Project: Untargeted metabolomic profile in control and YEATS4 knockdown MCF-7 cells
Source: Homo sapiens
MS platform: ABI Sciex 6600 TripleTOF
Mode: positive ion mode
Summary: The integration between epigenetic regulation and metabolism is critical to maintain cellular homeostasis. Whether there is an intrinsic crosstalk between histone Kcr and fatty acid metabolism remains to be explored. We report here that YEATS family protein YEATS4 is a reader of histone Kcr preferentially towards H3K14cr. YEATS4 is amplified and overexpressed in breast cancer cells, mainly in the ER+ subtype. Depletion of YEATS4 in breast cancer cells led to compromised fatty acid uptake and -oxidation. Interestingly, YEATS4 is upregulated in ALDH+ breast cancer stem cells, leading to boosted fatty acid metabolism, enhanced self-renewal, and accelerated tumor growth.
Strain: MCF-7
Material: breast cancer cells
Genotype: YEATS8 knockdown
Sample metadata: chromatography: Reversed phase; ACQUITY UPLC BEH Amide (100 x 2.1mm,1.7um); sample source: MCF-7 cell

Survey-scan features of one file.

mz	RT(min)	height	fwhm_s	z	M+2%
107.052	1.90	3.8e3	24	-	-
648.485	1.90	2.5e3	9	1	-
378.200	1.90	2.2e3	13	-	-
764.567	1.91	3.1e3	6	-	-
83.062	1.91	2.7e3	6	-	-
798.595	1.91	2.5e3	19	-	-
221.099	1.91	2.0e3	43	-	-
796.583	1.91	1.9e3	12	-	-
533.306	1.91	1.8e3	13	-	-
340.273	1.92	3.4e3	14	1	-
284.341	1.93	7.5e3	3	1	-
146.064	1.94	2.2e3	24	-	-
256.309	1.95	9.3e3	4	1	-
493.312	1.95	3.2e3	11	1	-
475.300	1.95	2.6e3	11	1	-
511.322	1.96	3.0e3	10	1	-
336.187	1.97	4.0e3	3	-	-
776.613	1.99	1.1e4	13	1	-
774.597	1.99	6.4e3	20	1	-
359.250	1.99	5.1e3	11	1	-
81.046	1.99	5.0e3	42	-	-
272.306	1.99	1.9e3	7	-	-
190.095	1.99	1.5e3	9	-	-
266.183	2.00	1.3e4	5	-	-
208.177	2.00	1.3e4	12	1	-
198.192	2.00	3.5e3	12	1	-
770.543	2.00	2.4e3	13	-	-
204.112	2.00	1.9e3	13	-	-
163.153	2.00	1.8e3	10	-	-
180.180	2.01	3.9e3	11	-	-
908.651	2.02	3.6e3	3	1	-
132.048	2.02	3.2e3	20	-	-
912.684	2.02	2.7e3	3	1	31
212.125	2.02	2.2e3	5	-	-
910.669	2.02	2.2e3	5	1	-
663.481	2.02	1.8e3	19	1	-
884.653	2.03	1.2e4	3	1	-
750.593	2.03	6.7e3	14	1	-
854.604	2.03	6.1e3	5	1	-
882.635	2.03	3.9e3	4	1	-
